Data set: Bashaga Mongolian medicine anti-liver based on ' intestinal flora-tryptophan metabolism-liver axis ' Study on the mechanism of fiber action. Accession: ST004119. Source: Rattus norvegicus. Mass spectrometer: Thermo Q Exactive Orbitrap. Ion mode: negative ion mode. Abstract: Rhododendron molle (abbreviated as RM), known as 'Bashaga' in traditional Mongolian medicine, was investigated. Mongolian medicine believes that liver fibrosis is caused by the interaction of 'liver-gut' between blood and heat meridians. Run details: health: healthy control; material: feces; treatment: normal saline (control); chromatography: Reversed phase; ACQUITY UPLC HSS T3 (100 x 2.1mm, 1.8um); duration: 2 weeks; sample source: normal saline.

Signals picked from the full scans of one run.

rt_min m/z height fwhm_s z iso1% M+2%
0.23 305.8911 2.1e4 15 - - -
0.23 150.9155 1.5e4 22 - - -
0.23 360.8812 1.4e4 15 - - -
0.27 182.8959 1.9e4 13 - - -
0.27 197.9396 1.5e4 11 - - -
0.31 208.9260 1.1e4 15 - - -
0.34 424.7832 2.7e4 17 - - -
0.34 378.7902 1.5e4 37 - - -
0.41 116.9240 3.5e4 13 - - -
0.41 362.7836 2.2e4 43 - - -
0.41 154.8945 1.8e4 24 - - -
0.45 289.7913 2.2e4 15 - - -
0.45 453.7863 1.8e4 35 - - -
0.45 203.7985 7.8e3 13 - - -
0.49 420.8143 4.5e4 48 - - -
0.49 104.9194 1.8e4 37 - - -
0.49 309.8692 1.3e4 17 - - -
0.52 190.8657 2.1e4 22 - - -
0.52 147.9386 1.6e4 35 - - -
0.52 258.8567 1.6e4 33 - - -
0.52 186.9332 1.6e4 15 - - -
0.56 307.8560 2.5e5 54 - - -
0.56 324.8462 1.2e5 52 - - -
0.56 366.7764 6.5e4 46 - - -
0.56 116.9317 4.1e4 37 - - -
0.56 220.8727 1.7e4 24 - - -
0.56 137.8907 1.7e4 13 - - -
0.56 139.8717 1.4e4 35 - - -
0.56 375.8297 1.4e4 22 - - -
0.56 160.0243 1.4e4 26 - - -
0.56 168.8891 1.4e4 26 - - -
0.60 305.8405 3.3e4 48 - - -
0.60 243.9120 2.3e4 28 - - -
0.60 333.7689 1.8e4 28 - - -
0.60 196.9132 1.8e4 43 - - -
0.60 206.8394 1.7e4 24 - - -
0.60 182.8959 1.6e4 24 - - -
0.60 232.9164 1.6e4 22 - - -
0.60 174.9254 1.3e4 17 - - -
0.60 134.8960 9.6e3 17 - - -
0.63 341.8363 4.9e4 50 - - -
0.63 198.9034 1.7e4 24 - - -
0.63 169.9066 1.6e4 17 - - -
0.63 296.7366 1.5e4 30 - - -
0.63 196.9403 1.5e4 24 - - -
0.63 186.9050 1.4e4 24 - - -
0.63 470.7760 1.3e4 24 - - -
0.63 244.9032 1.3e4 43 - - -
0.63 292.8964 1.3e4 17 - - -
0.63 301.7275 9.3e3 17 - - -
0.67 116.8938 1.9e4 26 - - -
0.67 413.7914 1.7e4 22 - - -
0.67 157.9303 1.5e4 20 - - -
0.67 341.8487 1.4e4 17 - - -
0.67 420.8410 1.4e4 22 - - -
0.67 358.8103 1.3e4 24 - - -
0.70 307.8443 1.5e4 33 - - -
0.70 196.9206 1.3e4 15 - - -
0.70 261.8818 1.0e4 13 - - -
0.74 210.8202 1.8e4 13 - - -
0.74 159.9182 1.6e4 28 - - -
0.78 118.9316 4.5e4 26 - - -
0.78 154.9457 2.3e4 13 - - -
0.78 223.8484 1.7e4 33 - - -
0.78 138.9058 1.7e4 26 - - -
0.78 197.9395 1.6e4 17 - - -
0.81 393.7957 6.3e4 50 - - -
0.81 395.7922 2.0e4 48 - - -
0.81 346.8289 1.7e4 13 - - -
0.81 242.8009 1.7e4 17 - - -
0.81 241.7578 1.6e4 28 - - -
0.81 180.9407 8.9e3 22 - - -
0.85 163.9279 1.5e5 52 - - -
0.85 310.8645 2.2e4 41 - - -
0.85 292.9089 1.7e4 11 - - -
0.85 364.7832 1.5e4 17 - - -
0.85 304.7068 1.1e4 11 - - -
0.85 215.8797 9.6e3 15 - - -
0.85 205.9227 9.1e3 20 - - -
0.88 102.9475 1.1e5 54 - - -
0.88 308.8637 3.1e4 9 - - -
0.88 163.0028 2.2e4 26 - - -
0.88 334.8434 1.7e4 41 - - -
0.92 224.9085 1.3e5 58 - - -
0.96 230.9086 3.2e5 10 - - -
0.96 136.8906 2.2e5 56 - - -
0.96 320.8864 8.2e4 43 - - -
0.99 298.8825 3.7e5 15 1 30 35
0.99 491.9142 3.1e5 8 - - -
0.99 164.9630 3.1e5 8 - - -
0.99 321.8990 2.4e5 8 - - -
0.99 278.9151 1.8e5 8 - - -
0.99 428.8403 1.4e5 15 - - -
0.99 186.9728 1.3e5 6 - - -
1.02 216.9686 4.2e5 8 - - -
1.02 156.9618 4.1e5 8 - - -
1.02 489.9158 3.7e5 8 - - -
1.02 234.9348 3.6e5 8 - - -
1.02 533.8883 3.5e5 8 - - -
1.02 322.9168 3.2e5 8 - - -
1.02 375.9346 3.0e5 8 - - -
1.02 376.9103 2.9e5 8 - - -
1.02 265.9281 2.8e5 8 - - -
1.02 420.8906 2.7e5 8 - - -
1.02 228.9689 2.6e5 8 - - -
1.02 458.8691 2.5e5 12 - - -
1.02 443.9094 2.5e5 8 - - -
1.02 344.8894 2.5e5 10 - - -
1.02 419.8930 2.4e5 8 - - -
1.02 503.8677 2.1e5 8 - - -
1.02 236.9323 1.9e5 8 - - -
1.02 131.9777 1.8e5 12 - - -
1.02 266.9248 1.8e5 8 - - -
1.06 148.9487 3.6e5 12 - - -
1.06 256.9639 2.7e5 8 - - -
1.06 147.9727 2.2e5 10 - - -
1.09 173.9253 3.4e5 12 - - -
1.09 100.9323 3.1e5 13 - - -
1.09 145.9298 3.1e5 12 - - -
1.09 248.9594 1.9e5 13 - - -
1.09 118.9650 7.9e4 12 - - -
1.09 178.9482 7.2e4 15 - - -
1.09 102.9874 6.8e4 15 - - -
1.13 258.9173 3.9e5 8 - - -
1.13 492.8958 2.0e5 11 - - -
1.13 345.8891 1.5e5 13 - - -
1.13 362.9402 1.4e5 13 - - -
1.16 190.9278 3.8e5 8 - - -
1.16 259.9302 2.8e5 8 - - -
1.20 162.9391 3.3e5 8 - - -
1.20 145.0973 1.2e5 8 - - -
1.23 118.9297 3.5e5 8 - - -
1.23 146.9650 3.3e5 8 - - -
1.23 307.1513 1.7e5 13 - - -
1.27 168.0269 2.5e5 8 - - -
1.27 219.8450 1.9e5 10 - - -
1.27 231.0229 1.1e5 8 - - -
1.27 245.0773 9.5e4 8 - - -
1.27 274.1411 5.7e4 8 - - -
1.30 125.8720 4.0e5 10 - - -
1.30 260.1252 3.8e5 10 - - -
1.30 289.1406 3.7e5 10 - - -
1.30 275.0540 3.5e5 8 - - -
1.30 317.1467 3.4e5 10 - - -
1.30 154.0170 3.3e5 10 - - -
1.30 157.0609 3.0e5 8 - - -
1.30 272.9078 2.9e5 8 - - -
1.30 333.0593 2.9e5 10 - - -
1.30 253.0563 2.7e5 10 - - -
1.30 334.1256 2.7e5 8 - - -
1.30 273.0382 2.6e5 8 - - -
1.30 179.8410 2.6e5 10 - - -
1.30 261.0726 2.5e5 10 - - -
1.30 157.8619 2.4e5 10 - - -
1.30 102.0547 2.4e5 8 - - -
1.30 158.8458 2.2e5 8 - - -
1.30 204.0871 2.1e5 10 - - -
1.30 390.1520 2.0e5 13 - - -
1.30 307.9150 1.9e5 10 - - -
1.30 280.1038 1.6e5 10 - - -
1.30 217.0472 1.5e5 8 - - -
1.30 259.8161 1.5e5 10 - - -
1.30 451.0186 1.4e5 10 - - -
1.30 159.8591 1.4e5 10 - - -
1.30 302.1358 1.4e5 13 - - -
1.30 221.8419 1.2e5 10 - - -
1.30 258.0385 1.2e5 6 - - -
1.30 202.0827 1.2e5 8 - - -
1.30 272.0077 9.1e4 8 - - -
1.30 284.1254 8.2e4 13 - - -
1.30 156.8945 8.0e4 8 - - -
1.30 313.9742 7.2e4 8 - - -
1.30 161.0559 7.2e4 8 - - -
1.30 259.0223 7.1e4 10 - - -
1.30 131.0451 7.0e4 10 - - -
1.34 122.8930 4.2e5 12 - - -
1.34 248.9707 4.1e5 8 - - -
1.34 209.0661 3.8e5 10 - - -
1.34 420.0005 3.8e5 6 - - -
1.34 306.9990 3.6e5 10 - - -
1.34 245.9708 3.6e5 8 - - -
1.34 137.9856 3.6e5 6 - - -
1.34 333.9635 3.3e5 8 - - -
1.34 240.0181 3.2e5 8 - - -
1.34 168.9803 3.1e5 8 - - -
1.34 205.0824 3.0e5 6 - - -
1.34 270.9588 3.0e5 10 - - -
1.34 355.0883 2.9e5 17 - - -
1.34 124.9902 2.9e5 8 - - -
1.34 127.8691 2.9e5 10 - - -
1.34 239.0771 2.6e5 6 - - -
1.34 256.0494 2.6e5 8 - - -
1.34 202.0715 2.6e5 21 - - -
1.34 183.9700 2.6e5 8 - - -
1.34 381.1087 2.5e5 10 - - -
1.34 175.0716 2.5e5 10 - - -
1.34 210.0073 2.4e5 8 - - -
1.34 269.9415 2.3e5 8 - - -
1.34 232.0935 2.3e5 10 - - -
1.34 446.1778 2.2e5 8 - - -
1.34 209.8332 2.2e5 8 - - -
1.34 313.9498 2.1e5 8 - - -
1.34 288.9527 2.0e5 8 - - -
1.34 122.9746 2.0e5 6 - - -
1.34 167.9963 1.8e5 8 - - -
1.34 276.9871 1.7e5 8 - - -
1.34 181.0710 1.5e5 15 - - -
1.34 240.0989 1.5e5 12 - - -
1.34 123.9008 1.5e5 6 - - -
1.34 276.0296 1.5e5 10 - - -
1.34 469.0511 1.4e5 8 - - -
1.34 210.0437 1.4e5 6 - - -
1.34 129.0182 1.4e5 21 - - -
1.34 160.0242 1.4e5 10 - - -
1.34 292.9608 1.3e5 8 - - -
1.34 214.0202 1.3e5 8 - - -
1.34 150.9695 1.2e5 8 - - -
1.34 241.7930 1.2e5 8 - - -
1.34 301.9258 1.1e5 8 - - -
1.34 218.0666 1.1e5 19 - - -
1.34 188.0023 1.1e5 13 - - -
1.34 176.0556 1.1e5 10 - - -
1.34 228.0622 1.0e5 8 - - -
1.34 212.0229 1.0e5 12 - - -
1.34 244.1665 9.3e4 8 - - -
1.34 200.0558 8.4e4 8 - - -
1.34 269.0882 7.3e4 6 - - -
1.37 152.9948 4.2e5 10 - - -
1.37 170.9960 4.1e5 8 - - -
1.37 152.9853 3.7e5 15 - - -
1.37 316.0707 3.6e5 8 - - -
1.37 237.0184 2.5e5 15 - - -
1.37 178.0711 2.4e5 8 - - -
1.37 224.8265 2.2e5 10 - - -
1.37 141.8670 1.8e5 12 - - -
1.37 400.1473 1.6e5 12 - - -
1.37 321.9628 1.3e5 8 - - -
1.37 171.9456 1.2e5 10 - - -
1.37 116.0341 1.2e5 8 - - -
1.37 305.1354 1.0e5 21 - - -
1.37 238.9865 8.8e4 19 - - -
1.37 191.0189 6.4e4 10 - - -
1.41 233.0776 3.6e5 10 - - -
1.41 155.8646 3.4e5 12 - - -
1.41 114.9329 3.0e5 128 - - -
1.41 201.9200 2.2e5 14 - - -
1.41 180.9805 1.9e5 10 - - -
1.41 118.9257 1.9e5 124 - - -
1.41 281.9237 1.9e5 8 - - -
1.41 380.9242 1.7e5 6 - - -
1.41 426.1255 1.7e5 10 - - -
1.41 277.9732 1.5e5 8 - - -
1.41 285.0286 1.4e5 15 - - -
1.41 255.0181 1.4e5 15 - - -
1.41 246.1095 1.4e5 10 - - -
1.41 375.0607 1.2e5 12 - - -
1.41 143.8641 1.1e5 12 - - -
1.41 321.1302 1.1e5 19 - - -
1.44 455.1020 4.1e5 8 - - -
1.44 429.9972 3.7e5 8 - - -
1.44 461.0481 3.6e5 6 - - -
1.44 267.0722 3.5e5 15 - - -
1.44 457.1202 3.4e5 13 - - -
1.44 721.2005 3.4e5 8 - - -
1.44 132.8667 3.3e5 17 - - -
1.44 188.9969 3.1e5 6 - - -
1.44 300.0395 3.1e5 10 - - -
1.44 471.0763 2.8e5 6 - - -
1.44 264.0726 2.7e5 8 - - -
1.44 203.0668 2.6e5 17 - - -
1.44 222.0074 2.2e5 8 - - -
1.44 309.0830 2.0e5 10 - - -
1.44 160.0606 2.0e5 12 - - -
1.44 115.0388 1.9e5 19 - - -
1.44 344.9477 1.9e5 10 - - -
1.44 134.8639 1.8e5 17 - - -
1.44 427.0181 1.8e5 8 - - -
1.44 170.0450 1.7e5 6 - - -
1.44 502.1780 1.7e5 8 - - -
1.44 482.0206 1.6e5 8 - - -
1.44 260.0888 1.5e5 17 - - -
1.44 482.0372 1.4e5 15 - - -
1.44 433.1206 1.1e5 10 - - -
1.47 220.0823 4.2e5 15 - - -
1.47 323.0986 2.9e5 10 - - -
1.47 418.1124 2.8e5 13 - - -
1.47 125.0233 2.7e5 10 - - -
1.47 152.0013 2.2e5 10 - - -
1.47 415.1093 2.0e5 10 - - -
1.47 544.0733 1.9e5 8 - - -
1.47 501.1946 1.9e5 8 - - -
1.47 247.9624 1.8e5 13 - - -
1.47 382.1358 1.7e5 11 - - -
1.47 167.0011 1.4e5 10 - - -
1.47 319.9844 1.1e5 10 - - -
1.47 265.0566 1.1e5 15 - - -
1.47 420.1093 1.0e5 15 - - -
1.47 409.0963 9.3e4 10 - - -
1.47 289.0542 9.2e4 11 - - -
1.47 863.2432 5.2e4 15 - - -
1.51 105.0181 4.2e5 8 - - -
1.51 486.0325 4.2e5 13 1 21 -
1.51 471.1358 4.1e5 9 - - -
1.51 589.1623 4.0e5 11 1 22 -
1.51 307.0721 3.9e5 11 - - -
1.51 237.0663 3.9e5 9 - - -
1.51 274.1046 3.8e5 11 - - -
1.51 335.0921 3.3e5 9 - - -
1.51 252.0183 3.1e5 13 - - -
1.51 327.0936 3.0e5 15 - - -
1.51 481.1678 3.0e5 6 - - -
1.51 701.1909 2.8e5 15 - - -
1.51 681.2091 2.5e5 11 - - -
1.51 679.1938 2.3e5 6 - - -
1.51 207.0505 2.3e5 13 - - -
1.51 389.1682 2.1e5 13 - - -
1.51 741.2312 2.0e5 9 - - -
1.51 325.0782 1.9e5 13 - - -
1.51 142.0499 1.9e5 13 - - -
1.51 319.1148 1.7e5 19 - - -
1.51 899.1925 1.7e5 6 - - -
1.51 169.0167 1.6e5 15 - - -
1.51 262.0570 1.6e5 21 - - -
1.51 251.0772 1.4e5 15 - - -
1.51 339.0938 1.4e5 11 - - -
1.51 284.0448 1.4e5 15 - - -
1.51 159.0765 1.4e5 10 - - -
1.51 444.1446 1.3e5 6 - - -
1.51 236.0774 1.3e5 21 - - -
1.51 224.0232 1.2e5 15 - - -
1.51 191.0555 1.2e5 21 - - -
1.51 500.0719 1.0e5 11 - - -
1.51 248.0774 8.9e4 19 - - -
1.51 232.0395 8.7e4 9 - - -
1.51 413.1298 8.5e4 13 - - -
1.51 703.1892 8.3e4 11 - - -
1.51 159.0289 7.8e4 15 - - -
1.51 335.1466 7.0e4 9 - - -
1.51 619.1030 6.6e4 9 - - -
1.51 215.0670 6.6e4 9 - - -
1.54 301.1043 4.1e5 15 - - -
1.54 473.1514 4.0e5 11 - - -
1.54 459.1361 3.8e5 11 1 21 -
1.54 536.1473 3.7e5 11 - - -
1.54 646.0692 3.2e5 11 1 28 -
1.54 282.0290 3.0e5 13 - - -
1.54 182.0563 3.0e5 7 - - -
1.54 247.0935 2.8e5 9 - - -
1.54 485.1524 2.4e5 13 - - -
1.54 220.0394 2.4e5 9 - - -
1.54 173.0923 2.3e5 11 - - -
1.54 476.1257 1.9e5 13 - - -
1.54 344.0835 1.9e5 9 - - -
1.54 196.0721 1.8e5 7 - - -
1.54 200.0671 1.8e5 9 - - -
1.54 577.1627 1.8e5 9 - - -
1.54 234.0617 1.7e5 11 - - -
1.54 603.0862 1.6e5 13 - - -
1.54 337.0783 1.6e5 9 - - -
1.54 458.0613 1.5e5 13 - - -
1.54 602.0788 1.5e5 15 - - -
1.54 236.0231 1.5e5 11 - - -
1.54 635.2039 1.4e5 11 - - -
1.54 189.0622 1.4e5 7 - - -
1.54 288.1203 1.4e5 9 - - -
1.54 155.0453 1.4e5 9 - - -
1.54 617.1548 1.3e5 11 - - -
1.54 506.1363 1.2e5 11 - - -
1.54 989.3207 1.2e5 9 - - -
1.54 306.1129 1.2e5 9 - - -
1.54 462.1735 1.1e5 9 - - -
1.54 253.0928 1.1e5 11 - - -
1.54 825.2502 1.1e5 9 - - -
1.54 138.0662 1.1e5 9 - - -
1.54 591.0875 1.0e5 11 - - -
1.54 557.0811 9.9e4 15 - - -
1.54 254.0341 9.9e4 13 - - -
1.54 152.0108 9.7e4 9 - - -
1.54 275.0889 9.5e4 13 - - -
1.54 211.0278 9.2e4 17 - - -
1.54 621.1873 8.7e4 9 - - -
1.54 239.0229 8.7e4 15 - - -
1.54 873.2713 8.6e4 11 - - -
1.54 204.0509 8.5e4 19 - - -
1.54 219.0507 8.5e4 11 - - -
1.54 299.1362 8.4e4 9 - - -
1.54 763.1805 8.3e4 11 - - -
1.54 457.0163 8.0e4 13 - - -
1.54 345.0499 7.5e4 9 - - -
1.54 174.0400 7.4e4 9 - - -
1.54 147.0289 7.0e4 15 - - -
1.54 503.0224 6.7e4 11 - - -
1.54 784.1522 6.0e4 9 - - -
1.54 216.0986 5.5e4 9 - - -
1.54 583.0602 5.1e4 11 - - -
1.54 194.0123 5.1e4 8 - - -
1.58 429.1250 3.3e5 13 - - -
1.58 338.1096 2.6e5 11 - - -
1.58 486.1587 2.0e5 9 - - -
1.58 203.1032 6.2e4 9 - - -
